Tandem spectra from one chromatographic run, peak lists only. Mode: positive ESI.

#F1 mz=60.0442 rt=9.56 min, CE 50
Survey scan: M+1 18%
42.0338 <2>
42.5036 <1>
43.0178 <34>
52.6407 <1>
56.7608 <1>
60.0443 <100>

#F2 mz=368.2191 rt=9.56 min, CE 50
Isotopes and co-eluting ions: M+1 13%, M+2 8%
53.0005 <88>
80.0227 <79>
92.0210 <77>
149.9162 <100>
325.7997 <89>

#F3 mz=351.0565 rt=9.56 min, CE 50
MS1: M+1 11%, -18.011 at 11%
53.0989 <15>
59.2381 <14>
69.6554 <15>
142.8382 <16>
283.0700 <100>
327.5302 <16>
344.2262 <17>

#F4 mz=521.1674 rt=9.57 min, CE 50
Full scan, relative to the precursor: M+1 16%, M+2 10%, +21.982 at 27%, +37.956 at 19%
187.2395 <2>
190.0069 <2>
261.0876 <5>
283.0291 <3>
283.0391 <2>
283.0695 <100>

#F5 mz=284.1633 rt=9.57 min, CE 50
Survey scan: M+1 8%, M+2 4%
78.2218 <26>
87.6030 <28>
144.1211 <30>
240.1100 <80>
241.1030 <100>

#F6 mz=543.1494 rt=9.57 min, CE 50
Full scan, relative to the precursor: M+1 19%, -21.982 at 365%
109.0769 <6>
283.0698 <100>
305.0164 <14>
329.6514 <7>
330.7304 <6>
405.6581 <6>

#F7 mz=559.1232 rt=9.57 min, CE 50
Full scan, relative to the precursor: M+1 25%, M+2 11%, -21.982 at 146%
191.1988 <16>
196.9590 <17>
212.8000 <19>
297.8555 <18>
299.0432 <100>
449.5074 <20>
461.8385 <16>

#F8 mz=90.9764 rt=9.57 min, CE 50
42.1066 <74>
48.1661 <100>
78.9604 <84>
80.8475 <91>
86.8612 <89>
88.2599 <85>

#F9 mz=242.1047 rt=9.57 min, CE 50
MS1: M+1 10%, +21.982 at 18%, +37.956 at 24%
85.0842 <6>
100.9979 <6>
131.1186 <11>
132.1217 <11>
140.1152 <7>
166.0333 <7>
242.1052 <100>

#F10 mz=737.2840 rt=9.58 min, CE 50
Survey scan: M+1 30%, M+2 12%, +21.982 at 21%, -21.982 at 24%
100.0757 <1>
157.1336 <5>
174.0193 <1>
261.0877 <100>

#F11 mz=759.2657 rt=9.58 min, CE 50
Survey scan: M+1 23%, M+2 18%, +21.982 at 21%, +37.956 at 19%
261.0877 <11>
283.0696 <100>
447.0551 <1>
521.1687 <1>

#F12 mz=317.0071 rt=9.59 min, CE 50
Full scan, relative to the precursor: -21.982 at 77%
71.8678 <30>
86.6956 <29>
147.5613 <28>
218.3369 <26>
249.3512 <29>
258.9640 <30>
317.0085 <100>

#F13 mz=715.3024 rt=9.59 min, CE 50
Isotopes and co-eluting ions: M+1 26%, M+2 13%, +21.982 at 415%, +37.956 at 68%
88.0756 <5>
112.0996 <2>
131.1178 <11>
143.1183 <2>
152.0382 <3>
188.0925 <1>
188.8730 <1>
239.0733 <1>
239.0819 <1>
239.1058 <100>
459.5489 <1>
579.6638 <1>

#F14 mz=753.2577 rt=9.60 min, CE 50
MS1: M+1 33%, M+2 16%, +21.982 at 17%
277.0604 <100>
295.0642 <4>
318.0787 <3>
515.1505 <22>

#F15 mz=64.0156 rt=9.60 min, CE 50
40.5597 <80>
42.8926 <86>
44.0019 <85>
44.3599 <84>
44.6740 <80>
45.8501 <100>
49.9857 <96>
50.3072 <91>
50.8110 <93>
51.7897 <87>
51.9227 <78>
53.3595 <83>
53.5058 <82>
53.5850 <81>
56.0419 <77>
56.9233 <69>
56.9598 <76>
58.1459 <92>
59.1628 <94>
59.6978 <82>
60.7392 <85>

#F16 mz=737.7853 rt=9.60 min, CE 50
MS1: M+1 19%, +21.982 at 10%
157.1332 <4>
174.0191 <1>
261.0876 <100>
262.0903 <5>

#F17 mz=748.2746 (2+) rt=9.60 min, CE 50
205.3260 <11>
206.6038 <11>
232.6384 <10>
261.0878 <100>
283.0705 <97>
521.1656 <13>

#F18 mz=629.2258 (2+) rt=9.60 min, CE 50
142.9797 <37>
191.1582 <41>
228.4340 <47>
261.0885 <75>
283.0687 <100>
373.6753 <49>
488.6777 <46>
926.3785 <44>

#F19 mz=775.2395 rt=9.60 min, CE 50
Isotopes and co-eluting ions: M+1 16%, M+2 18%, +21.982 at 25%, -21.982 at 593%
261.0893 <6>
277.0549 <24>
284.7481 <7>
296.0278 <8>
297.0207 <27>
299.0486 <100>
354.4042 <7>
537.1237 <18>
562.3080 <7>
739.7869 <7>

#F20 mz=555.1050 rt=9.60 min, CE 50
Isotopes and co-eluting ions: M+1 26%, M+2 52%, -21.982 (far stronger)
300.1077 <9>
301.3528 <8>
317.0075 <100>
375.4539 <9>
458.8291 <9>
513.5264 <11>

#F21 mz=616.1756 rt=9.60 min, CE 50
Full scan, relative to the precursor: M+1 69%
113.1389 <9>
116.8936 <8>
226.9233 <9>
483.1314 <12>
497.1426 <44>
498.1514 <81>
557.1625 <69>
616.1730 <100>

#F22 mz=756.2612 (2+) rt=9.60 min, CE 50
240.6304 <40>
266.2285 <37>
277.0619 <89>
279.0608 <61>
283.0694 <100>
318.3637 <42>
620.8344 <43>
1077.9263 <47>
1107.4371 <38>

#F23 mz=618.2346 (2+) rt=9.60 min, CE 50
163.5255 <23>
183.7567 <25>
184.6066 <23>
203.5573 <21>
261.0880 <100>
512.6397 <26>
729.9617 <26>

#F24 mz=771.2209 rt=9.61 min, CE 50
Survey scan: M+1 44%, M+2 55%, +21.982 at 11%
201.0166 <1>
227.1196 <1>
234.9685 <2>
263.0004 <2>
264.9787 <3>
293.0096 <5>
294.9910 <1>
295.0252 <100>
336.0508 <6>
533.1236 <25>
533.2163 <2>

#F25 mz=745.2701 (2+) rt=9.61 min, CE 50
235.2211 <20>
261.0882 <100>
277.0608 <40>
438.5175 <18>
1391.0239 <22>

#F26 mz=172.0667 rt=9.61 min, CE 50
60.0566 <57>
67.0545 <17>
77.0274 <100>
78.0363 <17>

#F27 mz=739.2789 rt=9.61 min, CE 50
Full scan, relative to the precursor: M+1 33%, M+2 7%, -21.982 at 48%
261.0878 <100>
262.0903 <60>
263.0839 <57>
264.0879 <19>
464.9136 <4>

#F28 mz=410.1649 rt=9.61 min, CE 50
81.0002 <17>
131.1177 <19>
218.7432 <19>
239.1066 <100>
338.2427 <20>
406.1487 <18>

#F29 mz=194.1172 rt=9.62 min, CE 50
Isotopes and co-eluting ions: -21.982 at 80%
58.0650 <48>
75.6931 <36>
80.2018 <33>
88.3826 <42>
135.0442 <100>
177.3661 <38>
194.1183 <45>

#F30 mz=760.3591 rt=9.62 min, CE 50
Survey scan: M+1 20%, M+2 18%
147.8537 <10>
153.9470 <11>
239.1064 <50>
261.0868 <15>
283.0706 <100>
284.0719 <46>
642.3781 <11>
666.9003 <11>

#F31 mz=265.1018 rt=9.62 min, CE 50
114.0722 <18>
123.6359 <8>
247.0917 <100>

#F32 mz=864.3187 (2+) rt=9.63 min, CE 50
158.7441 <7>
261.0884 <100>
277.0615 <52>
478.1967 <8>
499.1865 <16>
544.3210 <8>
660.4088 <7>
888.4534 <8>
1111.0776 <8>
1368.6818 <8>

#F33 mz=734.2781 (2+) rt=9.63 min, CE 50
164.8062 <8>
239.1055 <100>
277.0525 <68>
295.0647 <14>
399.1154 <8>
412.2293 <9>
515.1524 <74>
600.8641 <8>
740.9973 <8>
1346.6921 <9>

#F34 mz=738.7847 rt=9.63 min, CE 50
84.0806 <1>
100.0755 <1>
157.1333 <6>
158.1372 <1>
261.0876 <100>
262.0905 <37>
263.0842 <14>

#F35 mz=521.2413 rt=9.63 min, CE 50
63.0950 <9>
83.0354 <10>
97.8694 <10>
187.9071 <10>
283.0692 <100>
379.0976 <10>
460.3525 <10>

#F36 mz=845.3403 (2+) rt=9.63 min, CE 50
239.1058 <100>
261.0867 <77>
262.0907 <10>
317.9134 <12>
337.9201 <10>
1451.9666 <11>

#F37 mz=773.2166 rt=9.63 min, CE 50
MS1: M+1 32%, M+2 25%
163.8461 <9>
260.2207 <7>
260.2560 <9>
295.0272 <22>
296.0236 <39>
297.0208 <100>
298.0227 <81>
324.9005 <9>
535.1226 <16>
536.1227 <33>
550.8607 <8>
758.4744 <9>

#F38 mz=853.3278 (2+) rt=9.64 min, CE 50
168.8388 <7>
228.4359 <11>
239.1060 <100>
277.0618 <64>
515.1502 <17>
1177.7114 <8>

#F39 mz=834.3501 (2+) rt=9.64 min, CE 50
163.2602 <4>
171.8861 <5>
235.8871 <4>
239.1057 <100>
296.2933 <5>
1301.7585 <5>

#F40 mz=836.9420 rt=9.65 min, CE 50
96.0737 <18>
100.9647 <17>
205.0822 <15>
261.0878 <100>
402.6525 <17>
568.1619 <18>
668.1758 <17>

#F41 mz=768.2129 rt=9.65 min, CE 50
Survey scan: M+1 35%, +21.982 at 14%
118.9910 <15>
157.1330 <30>
233.9747 <24>
251.9875 <26>
262.0074 <64>
274.2396 <18>
292.0247 <100>
293.0262 <58>
301.2645 <17>
448.1442 <27>
499.0925 <17>
500.1035 <19>
530.1221 <66>

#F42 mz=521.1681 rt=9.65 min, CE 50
61.0509 <25>
95.0110 <23>
113.9892 <23>
237.1655 <24>
277.3372 <26>
283.0697 <100>
373.2132 <30>
393.7476 <25>

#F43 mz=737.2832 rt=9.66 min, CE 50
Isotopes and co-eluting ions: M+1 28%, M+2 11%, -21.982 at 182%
157.1333 <4>
261.0876 <100>

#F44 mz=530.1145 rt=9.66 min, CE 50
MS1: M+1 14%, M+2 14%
99.9483 <11>
157.1335 <26>
158.1376 <11>
178.9356 <10>
183.1021 <10>
193.8521 <8>
233.9753 <15>
251.0157 <10>
251.9867 <13>
252.9892 <12>
262.0071 <40>
263.0075 <47>
269.8983 <10>
293.0239 <100>
294.0280 <29>
341.8455 <11>

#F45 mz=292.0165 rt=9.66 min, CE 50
51.9312 <31>
58.9162 <33>
126.0197 <31>
141.8939 <31>
170.0143 <42>
262.0076 <100>

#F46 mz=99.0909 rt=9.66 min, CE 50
47.3087 <100>
48.6148 <94>
69.6701 <92>
87.3741 <98>

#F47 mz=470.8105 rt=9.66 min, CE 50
64.2863 <77>
68.2343 <100>
108.6866 <84>
139.0154 <79>

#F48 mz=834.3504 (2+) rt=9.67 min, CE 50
239.1055 <100>
361.1989 <19>
410.4868 <21>
513.4901 <20>
1312.7006 <23>

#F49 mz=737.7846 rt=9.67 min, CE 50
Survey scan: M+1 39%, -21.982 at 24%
157.1333 <4>
174.0199 <1>
261.0878 <100>
262.0905 <6>

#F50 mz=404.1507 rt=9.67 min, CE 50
69.1304 <10>
74.0236 <12>
80.7723 <11>
85.1527 <8>
94.2269 <10>
97.2772 <9>
166.0524 <10>
239.1056 <100>
292.4100 <9>

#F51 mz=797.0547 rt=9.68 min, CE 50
94.1265 <100>
154.9118 <82>
225.7661 <75>
540.7120 <87>

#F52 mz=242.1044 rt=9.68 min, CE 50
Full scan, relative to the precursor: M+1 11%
70.0651 <74>
88.0758 <100>
99.0915 <42>
131.1181 <90>
132.8334 <37>
133.1232 <52>
156.0365 <47>

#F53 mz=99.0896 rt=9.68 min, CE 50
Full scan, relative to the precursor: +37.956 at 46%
44.3200 <100>
63.9787 <92>

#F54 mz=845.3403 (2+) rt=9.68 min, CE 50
162.5192 <21>
239.1053 <100>
261.0867 <78>
602.8403 <25>
1135.3827 <23>

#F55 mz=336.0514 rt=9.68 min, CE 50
52.4130 <98>
69.4728 <90>
129.2573 <91>
180.2500 <84>
311.8734 <100>

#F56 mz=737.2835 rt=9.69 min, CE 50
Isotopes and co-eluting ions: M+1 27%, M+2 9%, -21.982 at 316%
84.0806 <1>
100.0759 <1>
157.1337 <6>
174.0189 <1>
261.0605 <2>
261.0878 <100>
262.0910 <18>
263.0846 <37>

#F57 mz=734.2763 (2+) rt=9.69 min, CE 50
195.9501 <9>
239.1051 <100>
240.1101 <12>
277.0523 <37>
295.0648 <14>
324.4951 <11>
515.1512 <60>
516.1552 <22>
517.1524 <12>
739.3023 <10>
1269.5070 <10>

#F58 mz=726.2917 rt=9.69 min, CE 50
89.8720 <50>
183.0949 <50>
239.1062 <100>
261.0762 <66>
499.1760 <59>

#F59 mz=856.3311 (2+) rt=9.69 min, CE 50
162.7856 <44>
182.2769 <49>
191.9573 <47>
239.1055 <100>
261.0876 <83>
343.9985 <48>
510.9689 <57>
843.9199 <44>
1265.6041 <61>

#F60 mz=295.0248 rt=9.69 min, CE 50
59.8670 <9>
185.0546 <9>
185.8408 <8>
295.0249 <100>

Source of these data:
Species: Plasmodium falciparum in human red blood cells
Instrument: Thermo Orbitrap Exploris 240
Treatment: vehicle (DMSO)
Time: 12 h
Strain: PfD7-GFP
Health: infected
Material: red blood cells
Sample: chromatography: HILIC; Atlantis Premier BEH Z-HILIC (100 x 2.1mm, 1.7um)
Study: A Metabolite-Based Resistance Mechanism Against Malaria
